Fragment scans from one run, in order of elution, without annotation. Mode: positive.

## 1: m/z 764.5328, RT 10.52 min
(623.511, 100.0%)|(624.513, 54.0%)|(337.276, 24.9%)|(184.077, 20.7%)|(625.516, 13.5%)|(764.535, 10.6%)|(338.279, 5.7%)|(203.181, 4.7%)|(119.090, 4.5%)|(109.104, 4.2%)|(91.056, 3.9%)|(133.105, 3.5%)|(361.280, 3.5%)|(365.112, 3.4%)

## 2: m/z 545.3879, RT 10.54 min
(545.389, 100.0%)|(243.161, 12.0%)|(435.352, 9.8%)|(457.334, 9.5%)|(429.296, 8.3%)|(436.361, 8.3%)|(265.143, 6.5%)|(494.011, 6.2%)|(407.320, 6.0%)|(408.325, 4.0%)

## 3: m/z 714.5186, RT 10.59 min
(573.495, 100.0%)|(574.499, 54.2%)|(545.391, 12.5%)|(575.505, 11.2%)|(263.241, 5.5%)|(123.118, 5.2%)|(546.387, 5.2%)|(121.104, 4.4%)|(306.279, 4.2%)|(337.280, 3.7%)|(311.260, 3.6%)|(237.224, 3.6%)|(135.119, 3.5%)|(164.012, 3.5%)

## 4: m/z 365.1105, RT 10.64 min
(365.110, 100.0%)|(203.054, 18.5%)|(157.103, 10.5%)|(185.045, 9.3%)|(159.118, 7.6%)

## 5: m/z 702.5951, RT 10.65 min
(522.533, 100.0%)|(184.076, 73.0%)|(523.535, 51.5%)|(540.542, 33.0%)|(284.298, 30.5%)|(365.112, 22.5%)|(256.267, 16.8%)|(302.308, 13.9%)|(266.289, 13.8%)|(504.520, 11.4%)|(541.548, 9.3%)|(524.539, 8.3%)|(285.300, 7.6%)|(185.081, 6.0%)

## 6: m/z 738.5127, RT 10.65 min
(597.498, 100.0%)|(598.499, 56.2%)|(736.573, 53.7%)|(313.276, 28.4%)|(599.499, 17.8%)|(164.008, 17.3%)|(736.494, 16.5%)|(571.400, 11.9%)|(120.967, 9.3%)|(596.482, 9.1%)|(314.282, 9.0%)|(693.460, 8.8%)|(595.475, 8.7%)|(573.484, 7.9%)

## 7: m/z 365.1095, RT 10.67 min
(365.108, 100.0%)|(203.056, 33.0%)|(185.043, 7.5%)|(347.108, 4.9%)

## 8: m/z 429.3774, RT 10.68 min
(165.093, 100.0%)|(191.108, 22.5%)|(177.093, 17.9%)|(163.114, 15.2%)|(205.124, 15.2%)|(429.379, 13.6%)|(149.099, 10.3%)|(166.095, 8.7%)|(233.157, 8.2%)|(175.116, 8.0%)|(219.140, 6.7%)|(159.118, 5.6%)|(201.123, 4.7%)|(401.343, 4.5%)

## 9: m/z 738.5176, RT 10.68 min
(597.497, 100.0%)|(598.499, 43.9%)|(313.278, 34.9%)|(164.010, 16.2%)|(693.448, 12.4%)|(736.495, 12.0%)|(595.474, 10.7%)|(184.076, 8.5%)|(573.497, 8.0%)|(120.966, 7.6%)|(736.570, 7.2%)|(599.508, 6.8%)|(314.283, 6.5%)|(328.273, 5.9%)

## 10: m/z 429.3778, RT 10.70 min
(165.093, 100.0%)|(191.109, 24.3%)|(177.090, 22.6%)|(429.373, 18.2%)|(205.124, 18.2%)|(166.099, 14.5%)|(149.098, 12.4%)|(163.115, 12.2%)|(139.076, 8.7%)|(137.098, 7.9%)|(233.154, 7.2%)|(167.070, 7.1%)|(164.120, 6.9%)|(179.112, 5.6%)

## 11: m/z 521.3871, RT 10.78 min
(521.386, 100.0%)|(383.319, 30.3%)|(299.227, 24.9%)|(355.290, 20.5%)|(405.300, 14.9%)|(248.239, 11.1%)|(127.115, 10.6%)|(384.319, 10.1%)|(300.234, 9.6%)|(327.259, 9.0%)|(99.081, 7.2%)|(321.205, 6.2%)|(183.177, 5.5%)|(377.272, 5.5%)

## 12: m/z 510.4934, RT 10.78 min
(236.240, 100.0%)|(264.271, 29.3%)|(237.243, 18.3%)|(254.251, 17.5%)|(224.239, 10.9%)|(265.274, 5.4%)|(282.283, 4.0%)|(255.256, 3.6%)|(252.272, 3.3%)|(508.589, 2.9%)|(492.485, 2.7%)|(225.244, 2.4%)|(256.260, 2.0%)

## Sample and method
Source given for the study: food fermentation metagenome
MS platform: maXis
Preparation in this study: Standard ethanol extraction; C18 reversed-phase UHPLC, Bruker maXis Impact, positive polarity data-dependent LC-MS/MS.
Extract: ethanol
Method: maXis Impact, C18 RP-UHPLC, positive mode LC-MS/MS
Project: GFOP - Food - Plate4 fermented
